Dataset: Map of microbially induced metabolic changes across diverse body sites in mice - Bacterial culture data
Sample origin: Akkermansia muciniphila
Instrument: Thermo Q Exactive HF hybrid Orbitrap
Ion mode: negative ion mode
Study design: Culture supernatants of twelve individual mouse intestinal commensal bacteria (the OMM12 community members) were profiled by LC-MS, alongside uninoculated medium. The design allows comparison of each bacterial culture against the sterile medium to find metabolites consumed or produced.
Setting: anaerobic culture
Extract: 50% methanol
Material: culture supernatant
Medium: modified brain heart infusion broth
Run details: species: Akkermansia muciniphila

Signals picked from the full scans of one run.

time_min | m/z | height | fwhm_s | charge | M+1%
3.68 | 298.996 | 1.4e4 | 7 | - | -
3.68 | 221.053 | 1.2e4 | 10 | - | -
3.68 | 241.079 | 9.4e3 | 8 | - | -
3.68 | 202.071 | 8.7e3 | 8 | - | -
3.68 | 257.030 | 7.1e3 | 8 | - | -
3.68 | 151.060 | 7.1e3 | 11 | - | -
3.68 | 283.032 | 6.7e3 | 8 | - | -
3.69 | 284.087 | 1.3e4 | 8 | - | -
3.69 | 379.134 | 9.6e3 | 8 | - | -
3.69 | 323.098 | 8.1e3 | 7 | - | -
3.71 | 267.856 | 4.8e4 | 20 | - | -
3.71 | 219.012 | 1.4e4 | 11 | - | -
3.71 | 152.022 | 1.3e4 | 11 | - | -
3.71 | 173.007 | 9.9e3 | 10 | - | -
3.71 | 177.874 | 7.9e3 | 27 | - | -
3.71 | 200.069 | 7.2e3 | 7 | - | -
3.72 | 236.092 | 3.2e4 | 6 | 1 | 13
3.72 | 250.950 | 2.6e4 | 9 | - | -
3.72 | 155.034 | 2.4e4 | 7 | - | -
3.72 | 178.871 | 2.1e4 | 5 | - | -
3.72 | 100.914 | 1.9e4 | 11 | - | -
3.72 | 245.092 | 1.6e4 | 8 | - | -
3.72 | 236.041 | 1.6e4 | 11 | - | -
3.72 | 296.955 | 9.4e3 | 11 | - | -
3.72 | 196.072 | 6.5e3 | 8 | - | -
3.73 | 306.093 | 5.8e4 | 25 | 1 | 13
3.73 | 269.853 | 3.1e4 | 20 | - | -
3.73 | 100.952 | 1.3e4 | 5 | - | -
3.73 | 233.929 | 1.2e4 | 95 | - | -
3.73 | 115.944 | 1.1e4 | 5 | - | -
3.73 | 224.055 | 8.0e3 | 8 | - | -
3.73 | 231.043 | 6.6e3 | 7 | - | -
3.73 | 255.821 | 6.5e3 | 29 | - | -
3.73 | 296.064 | 6.5e3 | 25 | - | -
3.74 | 119.036 | 1.9e4 | 19 | - | -
3.74 | 226.914 | 1.0e4 | 20 | - | -
3.74 | 257.818 | 7.5e3 | 27 | - | -
3.76 | 162.022 | 1.6e4 | 7 | - | -
3.77 | 116.035 | 4.5e4 | 15 | - | -
3.77 | 100.915 | 1.5e4 | 14 | - | -
3.77 | 224.807 | 8.5e3 | 8 | - | -
3.78 | 218.818 | 1.5e4 | 12 | - | -
3.78 | 216.853 | 9.1e3 | 36 | - | -
3.78 | 257.855 | 6.5e3 | 57 | - | -
3.78 | 227.139 | 6.4e3 | 19 | - | -
3.79 | 216.821 | 1.7e4 | 24 | - | -
3.79 | 245.815 | 9.6e3 | 16 | - | -
3.81 | 231.076 | 1.3e4 | 8 | - | -
3.81 | 224.936 | 1.1e4 | 29 | - | -
3.81 | 192.869 | 7.8e3 | 21 | - | -
3.81 | 337.204 | 7.8e3 | 5 | - | -
3.82 | 215.103 | 2.2e4 | 7 | - | -
3.82 | 224.807 | 6.7e3 | 4 | - | -
3.82 | 285.054 | 6.3e3 | 5 | - | -
3.83 | 292.923 | 9.7e3 | 42 | - | -
3.84 | 93.009 | 6.1e4 | 12 | - | -
3.84 | 290.862 | 5.3e4 | 12 | 1 | 7
3.84 | 249.807 | 2.5e4 | 7 | - | -
3.84 | 178.871 | 2.4e4 | 11 | - | -
3.84 | 100.952 | 1.3e4 | 3 | - | -
3.84 | 230.066 | 1.2e4 | 5 | - | -
3.84 | 115.944 | 1.1e4 | 16 | - | -
3.84 | 151.947 | 1.0e4 | 12 | - | -
3.84 | 242.825 | 7.1e3 | 7 | - | -
3.84 | 144.955 | 6.3e3 | 17 | - | -
3.86 | 148.007 | 3.0e4 | 8 | - | -
3.86 | 309.173 | 1.6e4 | 5 | - | -
3.86 | 218.854 | 1.1e4 | 14 | - | -
3.86 | 157.863 | 6.7e3 | 18 | - | -
3.86 | 158.908 | 6.5e3 | 23 | - | -
3.88 | 159.077 | 3.2e4 | 5 | - | -
3.88 | 353.199 | 8.0e3 | 5 | - | -
3.89 | 270.941 | 3.6e4 | 80 | - | -
3.89 | 208.851 | 1.6e4 | 8 | - | -
3.89 | 157.870 | 1.5e4 | 14 | - | -
3.89 | 129.016 | 1.4e4 | 59 | - | -
3.89 | 138.910 | 6.7e3 | 65 | - | -
3.89 | 193.071 | 6.3e3 | 11 | - | -
3.89 | 307.193 | 6.3e3 | 7 | - | -
3.91 | 183.847 | 4.2e4 | 16 | - | -
3.91 | 245.817 | 3.1e4 | 16 | - | -
3.91 | 185.844 | 2.7e4 | 15 | - | -
3.91 | 325.118 | 1.2e4 | 9 | - | -
3.91 | 156.066 | 1.1e4 | 10 | - | -
3.91 | 229.047 | 9.3e3 | 10 | - | -
3.91 | 57.967 | 8.9e3 | 14 | - | -
3.91 | 137.966 | 8.3e3 | 16 | - | -
3.91 | 299.033 | 8.1e3 | 5 | - | -
3.91 | 242.823 | 7.9e3 | 16 | - | -
3.91 | 409.052 | 7.4e3 | 15 | - | -
3.91 | 267.894 | 6.8e3 | 12 | - | -
3.91 | 268.949 | 6.3e3 | 24 | - | -
3.92 | 397.225 | 6.6e3 | 4 | - | -
3.92 | 246.064 | 6.5e3 | 7 | - | -
3.93 | 155.906 | 6.5e4 | 17 | - | -
3.93 | 142.913 | 5.8e4 | 15 | - | -
3.93 | 262.833 | 5.6e4 | 5 | - | -
3.93 | 197.886 | 3.9e4 | 6 | - | -
3.93 | 293.178 | 3.6e4 | 4 | 1 | 16
3.93 | 313.868 | 3.2e4 | 11 | - | -
3.93 | 208.851 | 2.3e4 | 4 | - | -
3.93 | 97.968 | 1.8e4 | 11 | - | -
3.93 | 265.828 | 1.5e4 | 6 | - | -
3.93 | 231.855 | 1.3e4 | 3 | - | -
3.93 | 183.885 | 1.2e4 | 6 | - | -
3.93 | 216.882 | 1.1e4 | 4 | - | -
3.93 | 288.832 | 1.1e4 | 3 | - | -
3.93 | 164.973 | 8.4e3 | 8 | - | -
3.93 | 179.879 | 8.3e3 | 4 | - | -
3.93 | 198.926 | 8.0e3 | 8 | - | -
3.93 | 240.079 | 7.4e3 | 11 | - | -
3.94 | 241.860 | 5.0e4 | 4 | - | -
3.94 | 203.905 | 5.0e4 | 5 | - | -
3.94 | 274.857 | 3.4e4 | 4 | - | -
3.94 | 268.821 | 3.3e4 | 5 | - | -
3.94 | 288.834 | 2.8e4 | 4 | - | -
3.94 | 215.875 | 2.6e4 | 5 | - | -
3.94 | 256.093 | 2.4e4 | 9 | 1 | 15
3.94 | 182.874 | 2.2e4 | 12 | - | -
3.94 | 202.898 | 2.0e4 | 14 | - | -
3.94 | 121.913 | 1.8e4 | 11 | - | -
3.94 | 159.915 | 1.7e4 | 4 | - | -
3.94 | 343.081 | 1.7e4 | 5 | - | -
3.94 | 265.829 | 1.5e4 | 5 | - | -
3.94 | 291.826 | 1.3e4 | 3 | - | -
3.94 | 125.963 | 1.2e4 | 5 | - | -
3.94 | 244.908 | 1.1e4 | 5 | - | -
3.94 | 356.764 | 1.0e4 | 4 | - | -
3.94 | 193.876 | 9.3e3 | 4 | - | -
3.94 | 225.887 | 9.1e3 | 4 | - | -
3.94 | 269.020 | 9.1e3 | 3 | - | -
3.94 | 196.097 | 8.5e3 | 7 | - | -
3.94 | 115.934 | 7.9e3 | 4 | - | -
3.94 | 265.826 | 7.6e3 | 10 | - | -
3.94 | 271.901 | 7.3e3 | 11 | - | -
3.94 | 123.911 | 7.2e3 | 11 | - | -
3.94 | 202.876 | 7.2e3 | 4 | - | -
3.94 | 259.900 | 6.7e3 | 4 | - | -
3.94 | 115.902 | 6.6e3 | 9 | - | -
3.94 | 324.839 | 6.5e3 | 4 | - | -
3.94 | 243.856 | 6.5e3 | 5 | - | -
3.94 | 141.905 | 6.4e3 | 17 | - | -
3.96 | 239.827 | 2.5e4 | 15 | - | -
3.96 | 251.851 | 2.1e4 | 12 | - | -
3.96 | 301.833 | 8.6e3 | 7 | - | -
3.96 | 333.758 | 8.3e3 | 6 | - | -
3.96 | 273.072 | 7.7e3 | 7 | - | -
3.96 | 295.053 | 7.3e3 | 7 | - | -
3.96 | 253.848 | 6.4e3 | 12 | - | -
3.96 | 368.118 | 6.4e3 | 8 | - | -
3.96 | 143.913 | 6.3e3 | 15 | - | -
3.97 | 59.013 | 6.1e4 | 6 | - | -
3.97 | 256.043 | 3.4e4 | 6 | - | -
3.97 | 113.035 | 2.5e4 | 10 | - | -
3.97 | 184.072 | 2.0e4 | 8 | - | -
3.97 | 276.053 | 1.7e4 | 5 | - | -
3.97 | 216.087 | 1.5e4 | 6 | - | -
3.97 | 114.056 | 1.4e4 | 8 | - | -
3.97 | 160.904 | 1.3e4 | 17 | - | -
3.97 | 264.086 | 7.4e3 | 5 | - | -
3.97 | 246.014 | 6.9e3 | 6 | - | -
3.97 | 333.985 | 6.6e3 | 6 | - | -
3.97 | 260.020 | 6.5e3 | 6 | - | -
3.98 | 172.061 | 5.8e4 | 7 | 1 | 7
3.98 | 187.072 | 3.4e4 | 9 | - | -
3.98 | 143.046 | 1.1e4 | 9 | - | -
3.98 | 238.032 | 9.0e3 | 8 | - | -
3.98 | 349.865 | 7.5e3 | 55 | - | -
3.98 | 180.972 | 6.8e3 | 36 | - | -
4.01 | 164.835 | 8.2e3 | 16 | - | -
4.02 | 146.045 | 1.8e4 | 9 | - | -
4.02 | 184.061 | 1.2e4 | 8 | - | -
4.02 | 292.081 | 1.1e4 | 6 | - | -
4.02 | 189.920 | 1.0e4 | 11 | - | -
4.02 | 136.862 | 8.8e3 | 5 | - | -
4.02 | 247.108 | 8.2e3 | 8 | - | -
4.03 | 244.849 | 6.2e4 | 5 | - | -
4.03 | 153.868 | 2.3e4 | 7 | - | -
4.03 | 255.821 | 2.1e4 | 8 | - | -
4.03 | 257.818 | 1.9e4 | 5 | - | -
4.03 | 145.931 | 1.3e4 | 9 | - | -
4.03 | 320.124 | 8.3e3 | 7 | - | -
4.03 | 248.059 | 7.0e3 | 5 | - | -
4.04 | 274.118 | 6.4e4 | 6 | 1 | 11
4.04 | 246.846 | 5.0e4 | 5 | - | -
4.04 | 295.092 | 4.9e4 | 8 | 1 | 13
4.04 | 201.801 | 4.9e4 | 12 | - | -
4.04 | 114.934 | 4.3e4 | 114 | - | -
4.04 | 184.934 | 2.8e4 | 7 | - | -
4.04 | 387.164 | 2.8e4 | 6 | 1 | 17
4.04 | 193.815 | 2.5e4 | 10 | - | -
4.04 | 312.191 | 2.3e4 | 7 | 1 | 19
4.04 | 108.935 | 2.3e4 | 160 | - | -
4.04 | 380.712 | 2.1e4 | 11 | - | -
4.04 | 226.801 | 1.9e4 | 4 | - | -
4.04 | 202.907 | 1.8e4 | 5 | - | -
4.04 | 299.918 | 1.7e4 | 53 | - | -
4.04 | 257.113 | 1.5e4 | 6 | - | -
4.04 | 155.865 | 1.5e4 | 7 | - | -
4.04 | 248.843 | 1.5e4 | 5 | - | -
